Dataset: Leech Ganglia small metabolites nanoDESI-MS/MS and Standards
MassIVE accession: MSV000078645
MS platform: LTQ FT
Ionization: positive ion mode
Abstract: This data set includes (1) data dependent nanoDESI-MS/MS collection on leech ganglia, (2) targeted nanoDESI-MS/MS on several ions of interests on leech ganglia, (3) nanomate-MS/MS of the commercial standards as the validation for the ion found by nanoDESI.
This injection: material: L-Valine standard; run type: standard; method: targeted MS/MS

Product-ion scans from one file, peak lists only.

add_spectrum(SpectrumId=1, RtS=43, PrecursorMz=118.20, peaks={
    51.37: 46,
    54.26: 48,
    55.25: 46,
    56.21: 55,
    57.87: 42,
    58.86: 49,
    59.90: 47,
    60.76: 39,
    62.67: 49,
    63.73: 41,
    64.68: 39,
    65.85: 51,
    67.03: 45,
    68.03: 49,
    69.98: 59,
    72.03: 100,
    73.81: 38,
    74.86: 51,
    80.17: 38,
    81.19: 43,
    84.89: 43,
    93.00: 44
})

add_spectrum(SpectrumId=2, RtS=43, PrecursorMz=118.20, peaks={
    50.72: 64,
    53.58: 44,
    54.79: 70,
    55.69: 47,
    56.74: 78,
    60.48: 59,
    61.41: 45,
    62.45: 43,
    64.42: 62,
    66.40: 60,
    67.61: 58,
    68.80: 51,
    69.89: 46,
    72.05: 100,
    73.16: 42,
    74.16: 43,
    75.10: 51,
    75.98: 43,
    78.03: 42,
    80.20: 46,
    84.06: 46,
    85.99: 45
})

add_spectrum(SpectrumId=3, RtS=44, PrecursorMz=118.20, peaks={
    52.33: 45,
    53.32: 43,
    55.26: 61,
    56.08: 56,
    56.89: 49,
    59.64: 49,
    60.76: 52,
    61.65: 49,
    62.64: 51,
    63.65: 49,
    64.54: 43,
    65.51: 53,
    66.42: 43,
    67.47: 54,
    68.38: 45,
    69.29: 58,
    72.10: 100,
    73.08: 50,
    75.15: 60,
    76.09: 49,
    78.09: 37,
    83.53: 68
})

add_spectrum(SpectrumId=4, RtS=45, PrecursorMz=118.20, peaks={
    50.53: 40,
    51.57: 39,
    52.57: 49,
    53.49: 40,
    55.51: 44,
    56.48: 41,
    57.44: 39,
    60.51: 48,
    61.36: 55,
    62.32: 47,
    63.36: 57,
    65.26: 65,
    66.18: 45,
    67.20: 37,
    68.17: 37,
    69.17: 49,
    70.08: 36,
    72.00: 100,
    73.05: 37,
    75.03: 38,
    81.07: 34,
    83.88: 36
})

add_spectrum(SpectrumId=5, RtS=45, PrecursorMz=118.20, peaks={
    51.47: 51,
    53.45: 43,
    55.47: 44,
    56.41: 52,
    57.42: 52,
    58.49: 59,
    59.47: 61,
    60.52: 85,
    61.66: 45,
    62.80: 74,
    63.85: 39,
    64.82: 54,
    65.95: 45,
    66.95: 51,
    67.89: 57,
    71.98: 100,
    76.87: 49,
    77.97: 43,
    83.48: 43,
    88.42: 50,
    93.24: 38,
    107.48: 40
})

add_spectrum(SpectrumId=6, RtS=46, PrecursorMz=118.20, peaks={
    50.66: 48,
    51.61: 41,
    54.41: 44,
    55.35: 41,
    56.95: 45,
    57.87: 61,
    58.93: 51,
    59.91: 54,
    60.94: 47,
    61.98: 42,
    63.82: 60,
    64.71: 39,
    65.69: 45,
    66.79: 39,
    67.73: 50,
    68.64: 39,
    72.02: 100,
    73.21: 47,
    74.21: 42,
    75.31: 41,
    78.13: 42,
    81.03: 43
})

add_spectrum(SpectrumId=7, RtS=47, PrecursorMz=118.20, peaks={
    51.25: 36,
    52.18: 37,
    54.31: 48,
    56.33: 58,
    57.35: 57,
    58.24: 42,
    59.21: 38,
    60.31: 54,
    61.29: 46,
    62.33: 68,
    63.17: 44,
    64.89: 48,
    66.72: 44,
    67.81: 58,
    68.68: 37,
    69.65: 40,
    71.90: 100,
    72.92: 34,
    79.03: 64,
    80.05: 47,
    80.97: 43,
    82.13: 43
})

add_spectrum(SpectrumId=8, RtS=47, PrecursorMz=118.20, peaks={
    50.46: 51,
    51.46: 56,
    52.52: 69,
    53.47: 59,
    54.55: 66,
    55.57: 50,
    56.51: 53,
    57.44: 46,
    58.51: 50,
    59.53: 50,
    60.54: 57,
    61.47: 50,
    62.57: 50,
    67.49: 43,
    68.47: 45,
    70.45: 46,
    71.97: 100,
    72.93: 43,
    84.03: 34,
    87.93: 35,
    98.92: 31,
    99.94: 29
})

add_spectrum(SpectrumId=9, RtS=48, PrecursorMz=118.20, peaks={
    50.74: 46,
    52.55: 41,
    53.47: 53,
    54.50: 42,
    55.61: 41,
    56.80: 56,
    57.65: 59,
    58.68: 53,
    59.65: 52,
    60.70: 43,
    61.76: 51,
    62.78: 61,
    65.81: 50,
    67.66: 43,
    69.05: 41,
    69.97: 43,
    72.03: 100,
    72.95: 39,
    74.96: 42,
    79.69: 39,
    84.09: 40,
    87.96: 42
})

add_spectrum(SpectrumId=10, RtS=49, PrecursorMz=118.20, peaks={
    50.40: 60,
    52.43: 53,
    53.63: 53,
    54.81: 53,
    55.78: 60,
    56.75: 52,
    57.70: 72,
    62.59: 70,
    63.47: 51,
    64.52: 52,
    67.42: 56,
    68.33: 57,
    70.56: 73,
    71.57: 51,
    72.18: 100,
    73.10: 57,
    74.10: 46,
    75.14: 53,
    76.96: 36,
    78.91: 48,
    80.93: 54,
    99.11: 34
})

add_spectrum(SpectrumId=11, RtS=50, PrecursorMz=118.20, peaks={
    53.62: 62,
    54.63: 94,
    55.66: 80,
    56.62: 65,
    57.62: 99,
    59.43: 60,
    60.37: 62,
    62.36: 64,
    63.40: 57,
    65.49: 79,
    66.46: 59,
    67.62: 93,
    68.65: 75,
    72.14: 100,
    76.21: 56,
    79.11: 51,
    80.06: 46,
    81.19: 62,
    83.06: 45,
    88.98: 49,
    89.96: 37,
    110.14: 44
})

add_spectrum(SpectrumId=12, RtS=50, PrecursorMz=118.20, peaks={
    51.42: 58,
    52.43: 78,
    53.32: 59,
    54.36: 63,
    55.30: 65,
    56.30: 64,
    57.21: 57,
    58.12: 62,
    59.23: 61,
    60.29: 82,
    61.26: 64,
    62.50: 66,
    63.53: 63,
    68.18: 61,
    70.04: 47,
    72.10: 100,
    75.34: 76,
    79.05: 45,
    79.96: 38,
    83.73: 63,
    96.98: 43,
    97.97: 38
})

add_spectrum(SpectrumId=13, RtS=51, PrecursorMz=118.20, peaks={
    50.54: 47,
    53.30: 49,
    54.38: 44,
    55.49: 53,
    56.48: 64,
    57.52: 58,
    58.61: 45,
    59.56: 39,
    60.59: 46,
    61.65: 41,
    62.77: 59,
    65.72: 57,
    67.71: 40,
    69.66: 48,
    70.70: 48,
    71.96: 100,
    72.91: 37,
    73.98: 40,
    74.93: 38,
    75.89: 34,
    90.99: 41,
    113.34: 34
})

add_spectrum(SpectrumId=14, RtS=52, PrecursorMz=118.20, peaks={
    51.61: 43,
    54.51: 50,
    55.63: 56,
    56.72: 43,
    57.70: 41,
    58.55: 39,
    59.53: 56,
    61.60: 44,
    62.74: 45,
    64.75: 50,
    65.52: 44,
    67.39: 49,
    68.33: 54,
    71.95: 100,
    72.84: 42,
    78.85: 51,
    79.96: 38,
    81.10: 40,
    83.87: 40,
    84.89: 42,
    85.92: 39,
    108.17: 40
})

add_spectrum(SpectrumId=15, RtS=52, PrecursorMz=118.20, peaks={
    50.71: 48,
    52.73: 38,
    53.70: 42,
    54.59: 34,
    55.51: 54,
    56.37: 43,
    57.38: 49,
    58.42: 44,
    59.42: 43,
    60.47: 51,
    61.46: 42,
    62.42: 38,
    63.29: 38,
    65.12: 37,
    66.10: 44,
    67.32: 51,
    70.51: 38,
    71.88: 100,
    73.00: 33,
    77.04: 35,
    90.88: 33,
    93.88: 33
})

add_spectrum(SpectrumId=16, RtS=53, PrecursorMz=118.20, peaks={
    51.39: 42,
    53.26: 51,
    54.42: 37,
    55.46: 48,
    57.41: 60,
    59.33: 38,
    60.36: 59,
    62.21: 47,
    63.18: 42,
    64.25: 58,
    65.98: 49,
    66.99: 56,
    67.98: 37,
    69.03: 50,
    72.09: 100,
    75.00: 37,
    80.54: 35,
    81.79: 46,
    82.77: 45,
    87.86: 35,
    93.41: 34,
    97.30: 35
})

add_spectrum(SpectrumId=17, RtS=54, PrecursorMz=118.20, peaks={
    53.75: 41,
    54.69: 52,
    55.74: 66,
    56.88: 62,
    57.88: 61,
    58.90: 40,
    59.91: 42,
    61.09: 55,
    62.00: 46,
    62.91: 45,
    63.84: 47,
    65.53: 47,
    67.40: 44,
    68.35: 48,
    69.34: 59,
    72.11: 100,
    75.21: 54,
    81.08: 42,
    82.25: 46,
    87.54: 56,
    92.70: 41,
    96.73: 39
})

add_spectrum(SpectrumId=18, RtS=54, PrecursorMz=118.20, peaks={
    52.30: 51,
    53.27: 53,
    54.13: 65,
    55.31: 53,
    57.27: 61,
    58.12: 53,
    59.23: 57,
    60.03: 40,
    61.18: 65,
    62.31: 53,
    64.37: 53,
    66.11: 50,
    66.96: 33,
    68.05: 60,
    69.25: 53,
    70.10: 42,
    71.16: 55,
    72.06: 100,
    73.10: 56,
    75.16: 52,
    76.29: 53,
    77.24: 52
})

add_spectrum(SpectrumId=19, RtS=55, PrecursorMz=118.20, peaks={
    53.45: 51,
    54.41: 68,
    55.34: 71,
    56.25: 61,
    57.52: 81,
    58.55: 52,
    60.43: 54,
    61.42: 61,
    62.36: 64,
    63.34: 61,
    64.49: 53,
    66.39: 62,
    67.42: 58,
    68.28: 55,
    69.16: 57,
    71.03: 47,
    72.08: 100,
    72.98: 48,
    73.94: 40,
    75.06: 52,
    76.13: 48,
    81.10: 38
})

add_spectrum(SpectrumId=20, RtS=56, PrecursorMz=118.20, peaks={
    51.62: 43,
    52.62: 46,
    53.76: 43,
    54.82: 50,
    55.82: 42,
    56.79: 61,
    57.90: 59,
    59.03: 56,
    60.08: 64,
    62.06: 74,
    63.02: 45,
    64.85: 47,
    65.91: 52,
    66.84: 44,
    68.70: 52,
    69.75: 43,
    70.86: 47,
    71.97: 100,
    74.03: 44,
    75.10: 43,
    76.16: 49,
    84.01: 43
})

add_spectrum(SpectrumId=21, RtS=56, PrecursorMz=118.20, peaks={
    51.87: 59,
    53.90: 43,
    56.67: 57,
    57.66: 52,
    58.72: 60,
    60.62: 47,
    61.65: 59,
    62.65: 49,
    63.52: 45,
    64.63: 63,
    67.67: 42,
    68.81: 65,
    69.89: 35,
    70.90: 43,
    72.00: 100,
    72.92: 29,
    75.84: 61,
    79.45: 44,
    81.49: 42,
    83.56: 49,
    91.76: 45,
    108.13: 32
})

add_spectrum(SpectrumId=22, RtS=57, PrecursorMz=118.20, peaks={
    50.63: 44,
    51.56: 39,
    52.52: 42,
    54.49: 38,
    55.48: 39,
    56.60: 49,
    57.52: 55,
    58.52: 43,
    60.61: 39,
    62.61: 34,
    63.71: 43,
    64.82: 53,
    65.88: 43,
    67.97: 33,
    72.10: 100,
    73.88: 27,
    75.87: 37,
    80.28: 34,
    81.95: 37,
    82.96: 34,
    83.87: 32,
    87.79: 40
})

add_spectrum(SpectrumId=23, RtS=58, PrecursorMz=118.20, peaks={
    54.90: 55,
    55.77: 50,
    56.65: 57,
    57.66: 60,
    58.54: 43,
    59.75: 44,
    61.69: 55,
    64.72: 52,
    66.60: 42,
    67.57: 44,
    69.32: 48,
    71.06: 24,
    72.04: 100,
    72.99: 38,
    73.88: 49,
    75.66: 45,
    76.64: 40,
    83.53: 45,
    85.51: 43,
    91.34: 44,
    94.73: 55,
    95.86: 35
})

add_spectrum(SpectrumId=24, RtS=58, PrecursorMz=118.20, peaks={
    51.64: 56,
    52.74: 58,
    54.64: 63,
    55.70: 94,
    56.87: 84,
    57.97: 77,
    59.02: 70,
    60.01: 65,
    60.96: 63,
    61.90: 69,
    62.85: 59,
    64.83: 86,
    65.85: 87,
    67.69: 66,
    68.72: 78,
    69.70: 58,
    70.72: 61,
    72.14: 100,
    75.24: 93,
    78.06: 69,
    83.92: 61,
    91.73: 56
})

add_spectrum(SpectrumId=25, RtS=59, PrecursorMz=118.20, peaks={
    50.50: 45,
    51.49: 57,
    52.30: 45,
    54.15: 69,
    55.20: 59,
    56.30: 60,
    57.28: 68,
    58.19: 45,
    60.06: 48,
    61.99: 56,
    62.96: 47,
    63.71: 44,
    65.57: 50,
    69.37: 64,
    71.36: 49,
    72.20: 100,
    73.11: 47,
    74.99: 50,
    76.03: 51,
    77.99: 61,
    79.12: 59,
    84.68: 49
})

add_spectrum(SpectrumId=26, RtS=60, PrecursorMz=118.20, peaks={
    50.59: 60,
    51.68: 62,
    53.38: 59,
    54.32: 68,
    55.22: 69,
    56.18: 88,
    57.26: 71,
    58.21: 70,
    60.24: 63,
    61.34: 64,
    62.45: 75,
    65.45: 66,
    67.37: 73,
    68.30: 62,
    72.11: 100,
    73.04: 42,
    74.15: 59,
    75.07: 53,
    77.05: 41,
    77.90: 33,
    78.89: 36,
    84.95: 33
})

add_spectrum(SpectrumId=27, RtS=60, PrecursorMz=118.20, peaks={
    51.40: 44,
    54.26: 43,
    55.25: 48,
    57.15: 48,
    58.09: 53,
    59.28: 59,
    60.17: 46,
    61.21: 63,
    63.22: 60,
    66.04: 42,
    66.95: 44,
    68.01: 53,
    69.04: 48,
    72.10: 100,
    73.25: 44,
    75.06: 37,
    78.52: 48,
    79.48: 52,
    80.66: 43,
    81.74: 50,
    86.39: 41,
    89.41: 42
})

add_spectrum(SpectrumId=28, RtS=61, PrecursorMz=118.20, peaks={
    54.30: 47,
    55.40: 58,
    56.33: 45,
    58.21: 47,
    60.29: 39,
    61.41: 45,
    62.35: 58,
    63.35: 42,
    66.43: 40,
    67.59: 50,
    68.53: 44,
    71.32: 53,
    72.19: 100,
    73.97: 40,
    79.79: 40,
    86.01: 43,
    89.97: 22,
    91.70: 38,
    92.72: 37,
    93.87: 29,
    94.93: 35,
    97.92: 39
})

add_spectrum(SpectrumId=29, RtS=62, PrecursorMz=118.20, peaks={
    55.44: 84,
    56.45: 59,
    57.55: 59,
    58.63: 59,
    59.64: 64,
    60.73: 56,
    61.68: 73,
    62.64: 74,
    63.62: 59,
    64.58: 57,
    66.66: 58,
    67.56: 66,
    72.13: 100,
    74.49: 56,
    83.22: 58,
    85.06: 34,
    87.00: 44,
    87.98: 37,
    89.12: 53,
    91.10: 27,
    96.06: 34,
    105.83: 57
})

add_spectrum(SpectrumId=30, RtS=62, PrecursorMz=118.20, peaks={
    52.32: 40,
    54.34: 42,
    55.57: 57,
    56.58: 52,
    57.64: 38,
    58.72: 66,
    59.77: 60,
    61.67: 42,
    62.69: 64,
    63.68: 47,
    66.00: 69,
    66.97: 48,
    67.76: 48,
    70.66: 64,
    72.02: 100,
    73.98: 40,
    75.83: 45,
    79.77: 48,
    80.87: 40,
    81.94: 41,
    84.05: 39,
    95.05: 45
})

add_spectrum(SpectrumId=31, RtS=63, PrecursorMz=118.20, peaks={
    50.56: 49,
    52.52: 73,
    53.65: 68,
    54.60: 50,
    55.65: 56,
    57.62: 54,
    58.73: 61,
    59.83: 57,
    60.82: 60,
    61.93: 65,
    62.78: 49,
    63.64: 50,
    66.85: 47,
    67.87: 54,
    68.90: 65,
    69.81: 51,
    72.03: 100,
    73.03: 44,
    74.18: 57,
    76.02: 43,
    83.40: 51,
    95.88: 35
})

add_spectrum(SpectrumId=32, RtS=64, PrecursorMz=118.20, peaks={
    52.32: 37,
    53.32: 43,
    54.39: 53,
    55.60: 53,
    56.53: 37,
    58.38: 47,
    59.49: 39,
    60.43: 44,
    61.43: 42,
    62.40: 51,
    63.39: 40,
    65.60: 41,
    67.38: 37,
    68.48: 38,
    70.46: 44,
    71.95: 100,
    74.92: 48,
    76.01: 29,
    78.00: 29,
    79.04: 28,
    85.21: 39,
    86.12: 31
})

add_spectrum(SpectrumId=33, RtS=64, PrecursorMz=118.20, peaks={
    53.37: 54,
    55.94: 40,
    58.81: 58,
    59.73: 49,
    60.77: 50,
    61.65: 52,
    62.60: 54,
    64.52: 62,
    65.43: 64,
    66.50: 49,
    67.52: 68,
    68.57: 57,
    70.51: 65,
    72.15: 100,
    75.24: 53,
    78.19: 48,
    82.05: 39,
    83.45: 55,
    102.08: 38,
    103.13: 39,
    104.93: 34,
    107.00: 40
})

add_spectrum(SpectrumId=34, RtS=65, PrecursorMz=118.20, peaks={
    53.51: 62,
    54.56: 64,
    55.66: 70,
    56.68: 58,
    57.66: 49,
    58.50: 43,
    60.56: 55,
    61.43: 48,
    62.30: 56,
    65.47: 66,
    67.62: 48,
    69.95: 49,
    70.89: 41,
    71.98: 100,
    73.20: 43,
    76.82: 42,
    77.83: 53,
    78.72: 45,
    80.75: 54,
    90.92: 39,
    94.86: 40,
    111.12: 29
})

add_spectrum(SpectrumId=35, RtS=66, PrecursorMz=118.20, peaks={
    54.74: 40,
    56.84: 59,
    57.86: 37,
    58.83: 42,
    59.99: 47,
    60.88: 42,
    61.90: 47,
    63.02: 73,
    64.85: 40,
    65.90: 50,
    67.68: 52,
    68.56: 37,
    72.18: 100,
    74.21: 56,
    76.19: 40,
    77.10: 45,
    78.22: 49,
    79.15: 40,
    82.18: 41,
    85.11: 41,
    88.08: 46,
    97.35: 43
})

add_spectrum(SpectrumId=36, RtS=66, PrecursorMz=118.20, peaks={
    53.56: 62,
    54.71: 57,
    55.86: 74,
    56.89: 62,
    57.90: 66,
    58.79: 47,
    61.62: 71,
    62.63: 46,
    63.65: 50,
    64.69: 44,
    65.74: 49,
    66.79: 54,
    67.77: 51,
    68.91: 60,
    70.89: 40,
    71.96: 100,
    72.78: 49,
    74.82: 52,
    76.60: 46,
    78.77: 47,
    80.88: 44,
    83.70: 47
})

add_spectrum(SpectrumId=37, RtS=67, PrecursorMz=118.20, peaks={
    52.40: 55,
    53.43: 52,
    55.29: 64,
    57.13: 58,
    58.08: 61,
    59.11: 52,
    60.32: 97,
    61.38: 71,
    62.49: 87,
    63.52: 57,
    64.57: 55,
    66.59: 71,
    72.10: 100,
    73.20: 67,
    74.30: 54,
    76.33: 62,
    78.22: 58,
    82.75: 57,
    96.11: 39,
    98.87: 32,
    100.05: 29,
    101.13: 31
})

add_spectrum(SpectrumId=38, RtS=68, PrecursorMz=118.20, peaks={
    51.78: 70,
    54.61: 57,
    55.61: 72,
    56.55: 64,
    57.59: 66,
    58.65: 63,
    60.73: 60,
    61.63: 57,
    62.75: 52,
    64.86: 65,
    66.68: 54,
    69.47: 68,
    72.14: 100,
    73.20: 59,
    76.10: 48,
    77.08: 56,
    81.41: 51,
    83.45: 63,
    85.11: 39,
    88.02: 36,
    100.88: 37,
    116.12: 40
})

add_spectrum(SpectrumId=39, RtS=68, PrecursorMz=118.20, peaks={
    51.84: 47,
    52.95: 63,
    53.87: 61,
    54.70: 54,
    55.73: 60,
    56.68: 70,
    57.64: 61,
    58.67: 68,
    59.71: 64,
    61.62: 59,
    62.69: 61,
    64.67: 43,
    66.80: 61,
    67.69: 44,
    68.72: 65,
    72.06: 100,
    73.02: 49,
    73.96: 48,
    79.49: 50,
    86.32: 46,
    100.95: 51,
    101.91: 39
})

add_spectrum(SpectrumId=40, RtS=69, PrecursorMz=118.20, peaks={
    50.33: 41,
    51.31: 52,
    52.39: 59,
    53.49: 52,
    54.58: 57,
    55.68: 57,
    57.51: 40,
    60.71: 46,
    62.60: 39,
    65.76: 57,
    66.82: 47,
    67.83: 66,
    68.64: 42,
    72.01: 100,
    73.02: 40,
    73.97: 36,
    74.89: 33,
    79.62: 38,
    82.50: 48,
    83.53: 51,
    91.86: 24,
    93.08: 27
})

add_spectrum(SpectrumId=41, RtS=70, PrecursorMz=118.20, peaks={
    51.49: 40,
    54.24: 44,
    55.29: 64,
    56.15: 54,
    57.19: 52,
    58.09: 45,
    59.01: 43,
    60.02: 53,
    61.86: 51,
    62.88: 56,
    65.70: 41,
    66.82: 47,
    67.84: 56,
    68.80: 46,
    69.77: 40,
    71.99: 100,
    73.22: 55,
    74.16: 50,
    75.21: 52,
    78.88: 44,
    85.03: 50,
    88.21: 44
})

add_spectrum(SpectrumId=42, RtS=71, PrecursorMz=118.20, peaks={
    50.60: 40,
    52.95: 47,
    53.99: 36,
    55.13: 43,
    57.64: 35,
    58.61: 45,
    59.62: 40,
    60.60: 43,
    61.67: 39,
    62.65: 39,
    63.54: 41,
    64.55: 40,
    67.25: 58,
    68.40: 52,
    72.10: 100,
    73.08: 42,
    76.53: 50,
    82.09: 60,
    84.09: 35,
    88.90: 45,
    93.65: 40,
    94.75: 37
})

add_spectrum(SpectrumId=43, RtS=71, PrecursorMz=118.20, peaks={
    53.81: 52,
    54.85: 50,
    55.88: 79,
    57.74: 61,
    58.78: 49,
    61.65: 57,
    62.67: 61,
    63.74: 47,
    65.51: 46,
    67.58: 68,
    71.16: 65,
    72.09: 100,
    72.95: 34,
    74.68: 55,
    75.64: 42,
    76.69: 47,
    78.82: 49,
    90.36: 43,
    100.96: 28,
    101.86: 25,
    107.89: 33,
    111.97: 26
})

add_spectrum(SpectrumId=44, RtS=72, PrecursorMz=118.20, peaks={
    54.12: 38,
    55.19: 48,
    56.08: 54,
    57.16: 59,
    58.19: 36,
    59.15: 45,
    60.02: 35,
    61.10: 55,
    62.13: 47,
    63.05: 38,
    64.91: 46,
    65.84: 50,
    66.81: 46,
    67.72: 50,
    68.83: 47,
    69.78: 37,
    72.01: 100,
    74.08: 36,
    84.77: 36,
    85.86: 36,
    88.22: 33,
    95.43: 34
})

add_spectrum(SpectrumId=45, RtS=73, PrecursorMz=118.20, peaks={
    52.64: 49,
    54.50: 47,
    55.56: 43,
    56.75: 75,
    57.79: 54,
    58.83: 62,
    59.96: 59,
    61.17: 75,
    62.22: 56,
    63.23: 50,
    65.05: 48,
    66.04: 50,
    66.99: 48,
    71.42: 41,
    72.18: 100,
    73.08: 44,
    74.84: 48,
    76.91: 55,
    82.71: 40,
    83.69: 39,
    88.73: 38,
    95.56: 43
})
